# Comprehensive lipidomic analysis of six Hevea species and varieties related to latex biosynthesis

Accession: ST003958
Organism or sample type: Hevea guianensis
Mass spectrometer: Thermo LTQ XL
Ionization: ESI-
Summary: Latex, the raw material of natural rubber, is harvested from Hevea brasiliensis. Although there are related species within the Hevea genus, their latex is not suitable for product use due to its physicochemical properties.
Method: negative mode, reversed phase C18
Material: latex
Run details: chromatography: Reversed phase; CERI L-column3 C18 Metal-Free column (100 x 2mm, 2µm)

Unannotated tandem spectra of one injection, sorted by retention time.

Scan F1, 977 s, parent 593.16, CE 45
102.12[3083],
139.18[3156],
178.03[3127],
190.02[3444],
221.63[3488],
289.59[2900],
292.37[3025],
354.30[3615],
417.73[4301],
466.07[2900],
491.09[4145],
531.06[3484],
593.16[9999]

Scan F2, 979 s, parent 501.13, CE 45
101.66[4355],
112.95[3144],
113.28[3012],
113.73[3586],
116.93[4118],
125.02[3332],
129.17[3603],
131.53[3169],
137.88[3227],
176.58[3889],
176.78[3774],
320.31[3462],
358.27[3845],
448.36[3298],
501.13[9999]

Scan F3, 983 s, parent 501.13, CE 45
102.65[3613],
123.15[3047],
135.42[3471],
136.74[2856],
142.50[3889],
144.15[3042],
166.18[3549],
167.38[3598],
434.65[3637],
501.13[9999]

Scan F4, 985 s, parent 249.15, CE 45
106.95[7450],
110.44[8686],
118.19[8212],
124.19[9999],
124.62[8041],
145.32[7162],
146.80[7997],
175.53[7719],
182.68[8930],
200.39[7348],
207.30[8402],
208.12[8163]

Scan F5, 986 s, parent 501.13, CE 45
105.78[1841],
131.91[2230],
157.59[2264],
173.52[2239],
178.19[1964],
223.84[1852],
260.88[2234],
265.34[2068],
333.29[1905],
442.86[2365],
490.64[2649],
501.13[9999]

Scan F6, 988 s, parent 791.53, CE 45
107.56[5917],
113.47[5952],
120.78[5566],
127.59[5634],
137.03[5639],
160.36[6982],
279.24[8407],
309.81[6640],
352.31[6459],
360.16[7773],
365.72[6733],
423.39[7846],
432.11[5786],
490.24[5825],
791.53[9999]

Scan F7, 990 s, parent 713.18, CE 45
122.23[2900],
132.72[2815],
166.89[3471],
167.60[2861],
191.61[2744],
219.32[2766],
273.44[3398],
280.48[2873],
285.08[2900],
309.25[3452],
357.77[2849],
417.86[2805],
445.23[2766],
562.89[3674],
670.17[4331],
713.18[9999]

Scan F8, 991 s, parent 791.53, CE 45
108.25[3567],
135.60[3586],
156.82[3591],
158.84[3791],
227.05[3991],
247.37[3674],
256.15[3798],
267.87[3654],
270.34[4030],
279.23[3918],
301.32[3562],
301.57[3952],
304.61[3877],
342.17[3469],
585.34[5122],
725.84[3427],
791.53[9999]

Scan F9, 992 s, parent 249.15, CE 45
116.96[9999],
121.78[8110],
133.11[8651],
133.43[9765],
136.99[9931],
139.48[8857],
163.36[8017],
187.53[9023],
188.45[9315],
199.39[9716],
206.15[8617],
238.73[9213]

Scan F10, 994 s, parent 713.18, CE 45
107.88[2739],
119.46[3413],
134.82[2981],
153.22[3288],
173.71[3474],
222.84[3906],
230.68[3283],
314.02[3762],
523.35[3217],
532.05[3601],
659.55[3498],
669.20[4812],
713.18[9999]

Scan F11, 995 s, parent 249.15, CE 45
101.97[9999],
103.08[8637],
128.92[8339],
140.45[9145],
146.62[8432],
146.92[8012],
152.28[7655],
169.71[8632],
184.40[8080],
225.21[8349],
230.97[8363],
231.06[8505]

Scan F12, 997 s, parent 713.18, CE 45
120.60[3281],
137.63[2693],
140.83[2452],
146.22[2717],
232.46[2585],
267.83[2727],
268.19[2778],
296.26[3235],
398.59[2981],
453.99[2494],
669.20[4221],
706.83[2695],
713.18[9999]

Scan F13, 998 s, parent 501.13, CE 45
113.19[2717],
113.36[2051],
118.39[2430],
120.12[2846],
127.96[2295],
142.37[2573],
155.93[2605],
203.39[2490],
205.59[2269],
288.94[2394],
303.10[2064],
501.14[9999]

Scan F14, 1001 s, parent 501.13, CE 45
103.98[3122],
111.99[2719],
116.75[2912],
119.58[3159],
157.03[2907],
173.63[2793],
179.21[2773],
193.85[3037],
205.12[2995],
212.54[3083],
218.01[3137],
225.20[3366],
335.35[2824],
501.13[9999]

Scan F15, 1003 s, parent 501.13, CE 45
102.10[1987],
134.18[1813],
163.57[2097],
164.44[1918],
167.77[2118],
186.79[1832],
273.01[1922],
277.96[2091],
281.05[2553],
282.65[1960],
308.62[1871],
332.81[2402],
342.12[1898],
405.20[2132],
475.96[1781],
501.13[9999]

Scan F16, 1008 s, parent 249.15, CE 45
108.28[9057],
118.12[9023],
124.35[8627],
207.41[9999]

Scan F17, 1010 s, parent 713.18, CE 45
104.84[2243],
109.15[2099],
129.59[1929],
140.34[1922],
144.46[1914],
218.31[2434],
248.52[2178],
289.34[2231],
487.43[2229],
607.08[2066],
669.19[2663],
713.19[9999]

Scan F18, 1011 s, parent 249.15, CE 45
105.91[8442],
110.92[6616],
114.25[7485],
125.81[9462],
183.11[9999],
191.14[6552],
219.61[9115],
220.89[7680],
237.12[8398]

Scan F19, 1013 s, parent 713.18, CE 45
106.94[2378],
112.10[2345],
125.36[2395],
141.50[2016],
152.34[2152],
178.93[2179],
211.11[2453],
237.63[3025],
270.77[2220],
484.53[2464],
621.95[2357],
669.19[3008],
713.18[9999]

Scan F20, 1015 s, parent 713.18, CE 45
122.63[2478],
135.55[2568],
138.61[2315],
154.74[2507],
174.39[2412],
186.32[2605],
190.00[2900],
201.32[2600],
264.77[2639],
289.81[2593],
300.76[2422],
301.26[2458],
311.32[2588],
423.32[2951],
451.69[2529],
509.66[2563],
557.64[2636],
558.30[2851],
669.17[3830],
702.60[2895],
713.18[9999]

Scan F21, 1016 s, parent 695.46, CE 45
104.74[8588],
124.11[7856],
130.21[8949],
133.69[7895],
136.03[9120],
146.37[8017],
160.49[8476],
172.63[9765],
279.23[9999],
288.29[8627]

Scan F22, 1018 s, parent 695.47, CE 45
101.50[5219],
127.19[4838],
131.17[4570],
214.22[4892],
258.58[5034],
267.83[4809],
330.48[6616],
695.46[9999]

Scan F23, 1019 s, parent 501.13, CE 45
113.81[1864],
135.28[2140],
140.17[2282],
177.98[2766],
178.15[1997],
179.01[2077],
202.47[2379],
219.99[2012],
238.45[2304],
239.54[2046],
242.42[2262],
243.52[1992],
281.71[2763],
285.90[2405],
287.94[2020],
501.13[9999]

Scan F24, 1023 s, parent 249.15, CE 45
117.18[7963],
121.57[9999],
161.80[8305],
205.38[8588],
214.85[9726]

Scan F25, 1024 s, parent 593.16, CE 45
103.87[3762],
104.61[3186],
123.64[3391],
154.81[3115],
172.97[3410],
177.00[4094],
188.87[3571],
209.24[3484],
258.67[4079],
426.42[4130],
523.96[3222],
581.10[4787],
593.15[9999]

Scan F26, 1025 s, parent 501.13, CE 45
125.16[2519],
134.05[2531],
151.61[2539],
152.61[2944],
168.46[2290],
173.53[2137],
249.89[2445],
368.21[2438],
420.28[2181],
485.50[2383],
501.13[9999]

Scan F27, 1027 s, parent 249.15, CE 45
107.61[4626],
124.68[4406],
132.79[4189],
138.90[4887],
205.41[4152],
215.19[4138],
218.91[4528],
224.42[3903],
228.24[4460],
249.15[9999]

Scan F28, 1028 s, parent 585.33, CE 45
113.35[4118],
115.94[4816],
118.08[4274],
123.16[4223],
124.73[4775],
129.61[3823],
140.69[4577],
142.93[4460],
159.08[9999],
189.72[4128],
205.37[3527],
213.54[4091],
225.79[4628],
228.64[4148],
232.74[4331],
236.68[4897],
267.23[4572],
300.43[4426],
585.32[9091]

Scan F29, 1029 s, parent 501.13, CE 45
102.56[2646],
107.38[2578],
111.40[2325],
138.39[2541],
159.23[2512],
180.38[2425],
195.80[3364],
216.37[2737],
223.35[2512],
227.41[2475],
266.15[2632],
271.84[2734],
367.60[3083],
369.05[2964],
406.22[2768],
418.22[2612],
448.38[2632],
501.13[9999]

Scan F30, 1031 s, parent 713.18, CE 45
102.47[2237],
113.63[2131],
123.39[2068],
128.47[2054],
157.32[2285],
158.82[2167],
182.18[2517],
193.49[2275],
212.85[2412],
254.09[2339],
266.75[2408],
287.47[2138],
300.07[2507],
319.28[1996],
394.00[2358],
485.52[2018],
518.94[2489],
520.94[2534],
669.20[3252],
713.18[9999]

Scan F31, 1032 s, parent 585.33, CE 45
106.38[6972],
110.78[7392],
114.53[8266],
115.44[7436],
116.81[8158],
153.99[6816],
154.30[7084],
159.08[9999],
169.78[7197],
180.06[6708],
215.53[7001],
236.48[7172],
255.80[6806],
346.49[6181],
432.87[7206],
476.04[7626]

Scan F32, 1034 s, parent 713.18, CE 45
110.83[3447],
111.35[3274],
115.94[3527],
130.59[2876],
148.68[3154],
169.82[3315],
194.07[3357],
227.86[3342],
230.01[3427],
266.80[3235],
271.84[3628],
497.56[3217],
622.21[3630],
703.75[3579],
713.18[9999]

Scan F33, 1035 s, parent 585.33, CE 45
101.70[7211],
125.28[8149],
159.08[9286],
203.09[9999],
247.05[9560],
316.93[9691],
347.56[9062],
380.46[8925],
533.95[9184]

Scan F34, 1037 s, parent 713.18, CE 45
105.41[2212],
135.25[1907],
145.41[2461],
146.54[2257],
155.77[2428],
165.37[2702],
170.61[2320],
185.99[2189],
189.05[2746],
287.01[2359],
291.50[2240],
319.01[2093],
365.33[2436],
573.65[2480],
583.02[1981],
585.72[2206],
669.19[2973],
670.19[2597],
713.18[9999]

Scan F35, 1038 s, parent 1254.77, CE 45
104.42[6176],
131.92[5336],
134.84[5917],
151.42[5620],
295.90[6371],
356.92[5878],
410.72[6323],
427.03[6210],
442.67[6127],
503.82[5488],
674.90[6191],
876.09[5864],
960.49[6142],
1129.34[9999]

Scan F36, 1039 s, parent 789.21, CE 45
108.36[3918],
128.84[3547],
140.26[3205],
152.93[3095],
223.94[4121],
241.99[3576],
252.67[4104],
295.88[3781],
306.83[4177],
324.39[3764],
389.48[3828],
406.11[3940],
446.10[3547],
632.78[3276],
661.78[3632],
789.22[9999]

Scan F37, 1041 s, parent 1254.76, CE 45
103.14[7880],
106.98[6445],
123.38[7026],
126.03[6747],
149.28[6606],
149.60[7016],
206.07[7148],
215.61[6484],
273.74[6635],
357.48[6713],
448.62[8647],
470.51[7094],
487.92[8007],
877.69[6362],
1129.31[9999]

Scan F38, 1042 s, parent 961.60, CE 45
102.78[8066],
105.75[9506],
123.22[9999],
128.43[6987],
131.29[8783],
142.86[8651],
163.16[7509],
167.08[7655],
182.14[8866],
241.11[8598],
272.94[7865],
273.05[9228],
354.58[8564],
370.93[9374],
381.82[9198],
404.89[8734],
432.25[8842],
452.65[9960],
601.39[8158],
609.68[9237],
911.33[8598]

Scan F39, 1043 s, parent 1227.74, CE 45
100.50[5737],
104.38[6323],
108.65[5761],
112.65[6596],
125.82[6127],
135.74[5336],
149.18[5844],
157.35[6386],
161.91[5624],
163.01[6010],
173.11[6733],
206.65[6220],
210.55[7743],
241.99[6020],
255.08[7084],
310.76[5883],
334.32[7153],
360.17[7172],
360.20[5937],
377.35[7836],
478.42[6489],
483.12[6293],
538.86[6088],
645.11[5727],
854.45[6938],
1030.42[6938],
1042.88[6811],
1129.36[9999]

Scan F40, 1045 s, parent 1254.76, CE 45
122.67[6464],
139.03[6533],
199.66[5248],
218.66[5712],
230.39[5463],
270.52[6269],
296.22[5610],
305.74[5268],
409.23[6806],
432.32[5302],
672.82[6069],
830.53[5024],
1032.58[5805],
1121.92[6220],
1129.32[9999]

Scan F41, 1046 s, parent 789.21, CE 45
101.33[3037],
115.25[2369],
134.89[2627],
137.76[2663],
137.82[3266],
141.42[3161],
154.58[2717],
166.75[2519],
172.21[2798],
177.77[2925],
184.42[3318],
270.85[2763],
342.48[2527],
368.96[2907],
369.72[3596],
379.62[2717],
384.28[2444],
519.35[3532],
520.29[4128],
553.54[2815],
612.58[2907],
760.52[2888],
789.21[9999]

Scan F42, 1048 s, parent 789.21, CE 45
101.31[2325],
113.62[2020],
123.85[2253],
134.32[2356],
139.89[2334],
142.18[3117],
143.28[2157],
155.98[2158],
157.72[2084],
179.13[1866],
183.20[2195],
199.75[1874],
201.61[2002],
226.49[1919],
316.92[1826],
424.27[2459],
450.41[2051],
547.41[2070],
789.21[9999]

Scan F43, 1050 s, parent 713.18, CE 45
100.24[1949],
102.56[2081],
103.62[1800],
103.81[1760],
113.66[2009],
114.39[2134],
122.29[1860],
128.38[2140],
137.25[1907],
161.91[1766],
169.04[1871],
217.06[2311],
235.77[1658],
301.98[1788],
313.87[1924],
325.84[2103],
337.58[1880],
444.95[1911],
532.72[2095],
644.89[2102],
669.18[2922],
670.18[1991],
713.18[9999]

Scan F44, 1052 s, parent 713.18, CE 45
117.69[2420],
119.40[2497],
143.05[2634],
145.89[2229],
197.02[2431],
218.26[2776],
248.68[2383],
262.21[2392],
380.92[2353],
474.83[2446],
605.12[2541],
642.13[2737],
668.66[2973],
713.18[9999]

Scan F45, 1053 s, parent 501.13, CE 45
100.37[3061],
105.51[3896],
109.14[3230],
114.51[2666],
125.33[2805],
125.76[3071],
135.40[2993],
137.68[3120],
144.49[3044],
147.12[3108],
147.21[3376],
154.43[3259],
180.34[3437],
186.88[3134],
197.69[3093],
207.35[3178],
228.01[3337],
229.32[3183],
251.57[3593],
277.00[3547],
323.55[3420],
501.13[9999]

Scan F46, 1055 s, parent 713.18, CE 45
115.01[1546],
116.40[1848],
133.48[1588],
140.79[1704],
145.57[1584],
151.43[1529],
163.55[1517],
171.76[1643],
187.37[1590],
196.03[1595],
204.66[1571],
205.02[1523],
207.82[1609],
218.01[1509],
232.15[1903],
235.57[1542],
288.68[1819],
298.90[1476],
314.90[2079],
327.14[1825],
424.15[1933],
452.04[1673],
525.63[2416],
586.49[1758],
669.19[4470],
713.18[9999]

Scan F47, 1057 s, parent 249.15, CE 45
109.42[5161],
112.20[5566],
114.58[5043],
117.64[5512],
118.37[5458],
154.07[5131],
159.50[6606],
165.93[5449],
227.30[5829],
249.15[9999]

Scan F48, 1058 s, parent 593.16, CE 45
103.65[3908],
108.51[3061],
110.46[3982],
114.76[2912],
126.96[3015],
127.31[3427],
128.00[3684],
135.23[3283],
135.35[3025],
136.45[3562],
162.92[3225],
224.72[2771],
251.16[3361],
259.93[3711],
269.96[3064],
313.22[3093],
317.93[3210],
355.73[2863],
500.09[3527],
586.97[2602],
593.16[9999]

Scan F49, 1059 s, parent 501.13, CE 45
102.66[2539],
122.59[2988],
149.45[2898],
159.46[2724],
195.46[3132],
270.28[3003],
304.18[2946],
360.38[3139],
499.11[3183],
501.13[9999]

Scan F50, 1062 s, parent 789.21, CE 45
100.92[2114],
114.20[2103],
133.30[2342],
145.80[2112],
180.23[2429],
191.92[2132],
226.44[2091],
236.31[2361],
248.68[2423],
322.52[2500],
338.99[2142],
358.90[2064],
380.96[2097],
434.18[2527],
571.14[2602],
700.26[2159],
742.56[2296],
751.97[2285],
789.21[9999]

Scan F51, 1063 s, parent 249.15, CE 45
105.17[8500],
113.05[9999],
153.22[8139],
160.00[8114],
181.92[7987],
205.43[9711]
